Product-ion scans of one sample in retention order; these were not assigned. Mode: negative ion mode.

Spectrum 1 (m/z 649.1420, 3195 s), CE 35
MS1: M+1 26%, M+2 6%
298.153 = 5%; 299.110 = 4%; 313.183 = 70%; 355.054 = 8%; 455.336 = 4%
473.323 = 54%; 522.990 = 4%; 587.066 = 7%; 588.378 = 32%; 589.198 = 98%
605.089 = 100%; 606.319 = 24%; 607.274 = 46%; 630.267 = 10%; 631.228 = 25%

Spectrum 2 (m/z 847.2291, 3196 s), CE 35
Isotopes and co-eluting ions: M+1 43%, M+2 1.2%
804.205 = 100%; 829.467 = 4%

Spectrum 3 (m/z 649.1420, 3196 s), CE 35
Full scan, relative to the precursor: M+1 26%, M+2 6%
298.131 = 3%; 313.121 = 15%; 314.215 = 18%; 473.274 = 100%; 474.390 = 33%
561.636 = 3%; 587.345 = 5%; 588.329 = 4%; 589.263 = 12%; 590.201 = 31%
606.428 = 4%; 607.114 = 6%; 608.061 = 16%; 613.346 = 3%; 631.309 = 38%
632.295 = 15%

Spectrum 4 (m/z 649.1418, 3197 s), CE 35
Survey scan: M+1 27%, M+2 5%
297.124 = 3%; 298.164 = 6%; 313.187 = 58%; 355.162 = 8%; 473.373 = 98%
491.441 = 4%; 496.096 = 4%; 523.169 = 6%; 587.264 = 10%; 588.384 = 23%
589.296 = 68%; 604.509 = 15%; 605.226 = 100%; 606.252 = 15%; 607.285 = 35%
613.307 = 3%; 630.377 = 8%; 631.386 = 29%

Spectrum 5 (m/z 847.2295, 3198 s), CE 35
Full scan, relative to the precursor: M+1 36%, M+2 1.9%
804.129 = 100%; 829.529 = 3%

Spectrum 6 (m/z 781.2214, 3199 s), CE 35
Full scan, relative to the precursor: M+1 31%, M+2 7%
587.232 = 73%; 605.140 = 4%; 617.193 = 7%; 619.188 = 5%; 637.278 = 5%
691.985 = 3%; 693.194 = 29%; 719.249 = 6%; 721.201 = 8%; 736.438 = 17%
737.144 = 100%; 739.137 = 24%

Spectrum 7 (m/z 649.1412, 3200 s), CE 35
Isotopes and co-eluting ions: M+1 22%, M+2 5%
298.199 = 5%; 313.165 = 35%; 355.114 = 6%; 455.342 = 4%; 473.315 = 97%
523.180 = 3%; 587.447 = 7%; 588.569 = 25%; 589.279 = 31%; 605.168 = 100%
606.413 = 15%; 607.189 = 28%; 613.320 = 3%; 630.165 = 7%; 631.350 = 27%

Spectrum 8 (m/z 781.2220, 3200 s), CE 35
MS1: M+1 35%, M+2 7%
545.270 = 4%; 587.291 = 62%; 605.188 = 4%; 617.182 = 9%; 619.301 = 4%
637.380 = 4%; 679.202 = 3%; 692.374 = 4%; 693.277 = 29%; 719.180 = 4%
721.263 = 8%; 736.486 = 19%; 737.141 = 100%; 739.254 = 28%

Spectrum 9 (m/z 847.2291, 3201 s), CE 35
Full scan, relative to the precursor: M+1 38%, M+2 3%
671.507 = 4%; 762.257 = 3%; 803.770 = 32%; 804.393 = 100%; 829.423 = 5%

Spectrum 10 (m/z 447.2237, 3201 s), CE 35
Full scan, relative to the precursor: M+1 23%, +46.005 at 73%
130.899 = 15%; 142.991 = 12%; 149.069 = 100%; 160.894 = 22%; 179.056 = 25%
191.033 = 39%; 220.761 = 13%; 233.223 = 9%; 250.813 = 13%; 275.209 = 3%
279.311 = 16%; 285.073 = 8%; 293.125 = 31%; 310.869 = 10%; 315.204 = 76%
403.369 = 4%; 429.233 = 14%; 430.254 = 5%

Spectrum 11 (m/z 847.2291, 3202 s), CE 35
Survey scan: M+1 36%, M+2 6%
803.288 = 100%; 829.383 = 6%

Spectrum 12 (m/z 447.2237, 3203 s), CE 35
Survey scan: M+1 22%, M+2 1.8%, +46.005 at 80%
131.018 = 21%; 143.117 = 9%; 148.915 = 100%; 179.006 = 10%; 190.985 = 46%
220.955 = 16%; 233.103 = 8%; 251.041 = 16%; 275.122 = 4%; 279.289 = 11%
284.112 = 5%; 293.014 = 14%; 309.303 = 3%; 311.031 = 5%; 315.220 = 42%
359.243 = 3%; 387.317 = 3%; 403.147 = 4%

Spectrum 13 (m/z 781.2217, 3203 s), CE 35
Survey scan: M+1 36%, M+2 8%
587.195 = 52%; 605.195 = 4%; 617.237 = 8%; 693.299 = 22%; 721.157 = 6%
737.147 = 100%; 739.128 = 25%

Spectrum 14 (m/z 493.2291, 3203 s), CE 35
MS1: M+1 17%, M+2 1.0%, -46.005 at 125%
313.360 = 7%; 331.349 = 23%; 405.214 = 3%; 447.221 = 100%; 475.194 = 7%

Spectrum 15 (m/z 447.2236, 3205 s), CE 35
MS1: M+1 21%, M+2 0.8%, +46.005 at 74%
130.989 = 17%; 143.168 = 9%; 148.956 = 100%; 161.033 = 14%; 179.032 = 5%
191.066 = 36%; 220.949 = 9%; 233.064 = 4%; 250.943 = 15%; 279.262 = 5%
292.978 = 14%; 315.124 = 30%

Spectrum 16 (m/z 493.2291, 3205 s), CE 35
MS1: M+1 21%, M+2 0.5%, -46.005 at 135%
313.355 = 6%; 331.319 = 24%; 447.323 = 100%; 475.291 = 7%

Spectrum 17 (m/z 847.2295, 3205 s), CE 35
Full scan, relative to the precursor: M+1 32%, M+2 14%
671.450 = 3%; 785.120 = 3%; 803.240 = 100%; 829.458 = 4%

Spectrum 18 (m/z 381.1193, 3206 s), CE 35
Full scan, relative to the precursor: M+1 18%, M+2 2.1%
149.003 = 12%; 176.915 = 100%; 179.138 = 20%; 180.981 = 9%; 198.915 = 11%
206.997 = 22%; 209.108 = 40%; 219.191 = 86%; 249.177 = 82%; 260.963 = 14%
287.179 = 17%; 301.057 = 13%; 319.251 = 32%; 323.173 = 10%; 335.141 = 17%
337.132 = 51%; 343.352 = 24%; 345.093 = 15%; 351.155 = 25%; 362.311 = 10%
363.188 = 87%

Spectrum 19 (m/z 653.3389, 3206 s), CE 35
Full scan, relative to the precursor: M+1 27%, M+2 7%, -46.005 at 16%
477.441 = 100%; 591.377 = 12%; 609.346 = 4%; 634.527 = 4%; 635.345 = 10%

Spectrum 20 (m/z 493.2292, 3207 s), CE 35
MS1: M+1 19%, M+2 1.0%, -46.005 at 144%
313.199 = 4%; 331.318 = 17%; 447.274 = 100%; 475.334 = 4%

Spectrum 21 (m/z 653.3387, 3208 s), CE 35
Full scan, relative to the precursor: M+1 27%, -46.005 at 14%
459.437 = 3%; 476.434 = 6%; 477.444 = 100%; 591.396 = 12%; 609.384 = 6%
634.473 = 3%; 635.419 = 9%

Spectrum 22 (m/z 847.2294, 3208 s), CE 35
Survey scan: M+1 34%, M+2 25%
597.120 = 4%; 671.050 = 7%; 803.193 = 100%; 815.534 = 4%; 829.485 = 10%

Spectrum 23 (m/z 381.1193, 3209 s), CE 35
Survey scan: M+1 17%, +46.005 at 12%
161.198 = 13%; 177.064 = 100%; 219.253 = 59%; 249.214 = 21%; 252.945 = 4%
262.928 = 9%; 272.238 = 4%; 301.067 = 7%; 335.417 = 18%; 337.223 = 15%
344.937 = 9%; 350.888 = 23%; 354.433 = 7%; 363.329 = 31%

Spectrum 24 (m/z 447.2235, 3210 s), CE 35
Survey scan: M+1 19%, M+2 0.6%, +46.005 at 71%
130.971 = 11%; 143.031 = 18%; 144.063 = 9%; 148.882 = 100%; 150.067 = 16%
160.932 = 18%; 164.021 = 6%; 178.959 = 33%; 180.136 = 8%; 190.989 = 43%
192.107 = 13%; 211.181 = 6%; 221.114 = 11%; 222.030 = 13%; 233.004 = 8%
250.961 = 20%; 252.091 = 17%; 286.311 = 5%; 287.147 = 30%; 293.032 = 30%
315.225 = 21%; 316.195 = 42%; 357.795 = 6%; 388.277 = 6%; 404.216 = 13%
425.841 = 8%; 430.504 = 12%; 431.431 = 25%

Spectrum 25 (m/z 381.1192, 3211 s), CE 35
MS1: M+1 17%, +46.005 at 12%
119.089 = 30%; 171.197 = 10%; 176.988 = 100%; 185.088 = 7%; 200.051 = 15%
219.220 = 56%; 228.858 = 10%; 230.971 = 8%; 237.889 = 17%; 257.100 = 8%
279.331 = 12%; 281.132 = 12%; 309.245 = 8%; 319.144 = 46%; 321.003 = 14%
323.168 = 14%; 337.346 = 73%; 338.216 = 8%; 354.368 = 13%; 361.287 = 30%
362.204 = 7%; 363.371 = 77%; 366.242 = 32%

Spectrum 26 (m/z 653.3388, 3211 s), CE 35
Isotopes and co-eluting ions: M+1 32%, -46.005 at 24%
459.461 = 3%; 477.362 = 100%; 591.346 = 9%; 609.464 = 4%; 635.421 = 11%

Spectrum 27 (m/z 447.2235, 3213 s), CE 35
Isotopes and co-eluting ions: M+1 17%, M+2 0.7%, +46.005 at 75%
131.045 = 11%; 143.035 = 11%; 148.938 = 100%; 150.116 = 11%; 160.961 = 17%
178.836 = 11%; 191.055 = 27%; 192.154 = 8%; 221.033 = 13%; 250.809 = 14%
252.095 = 3%; 279.223 = 5%; 287.293 = 7%; 293.060 = 13%; 294.154 = 6%
315.226 = 36%; 316.199 = 14%; 404.445 = 4%; 425.893 = 3%; 430.177 = 8%
431.509 = 8%

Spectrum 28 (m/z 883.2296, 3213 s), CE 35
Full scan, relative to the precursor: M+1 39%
291.202 = 28%; 325.093 = 5%; 675.282 = 10%; 839.111 = 100%; 864.494 = 3%

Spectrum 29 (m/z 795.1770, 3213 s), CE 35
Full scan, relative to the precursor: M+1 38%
561.133 = 9%; 563.299 = 4%; 618.348 = 5%; 619.526 = 3%; 643.331 = 3%
651.311 = 9%; 693.338 = 4%; 704.328 = 4%; 732.305 = 4%; 735.354 = 5%
750.438 = 22%; 751.159 = 100%; 762.261 = 12%; 763.301 = 13%; 765.326 = 6%
776.811 = 7%; 777.446 = 8%

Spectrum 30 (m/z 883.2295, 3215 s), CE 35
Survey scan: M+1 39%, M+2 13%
291.119 = 16%; 325.193 = 10%; 675.213 = 5%; 797.260 = 3%; 839.102 = 100%

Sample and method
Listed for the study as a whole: Petroselinum crispum, blank sample
Instrument: LTQ-FT (Thermo Fisher Scientific)
Run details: treatment: greenhouse grown, 34S labeled; organism: Petroselinum crispum; tissue: shoot
Study: LC-MS analysis of parsley
Accession: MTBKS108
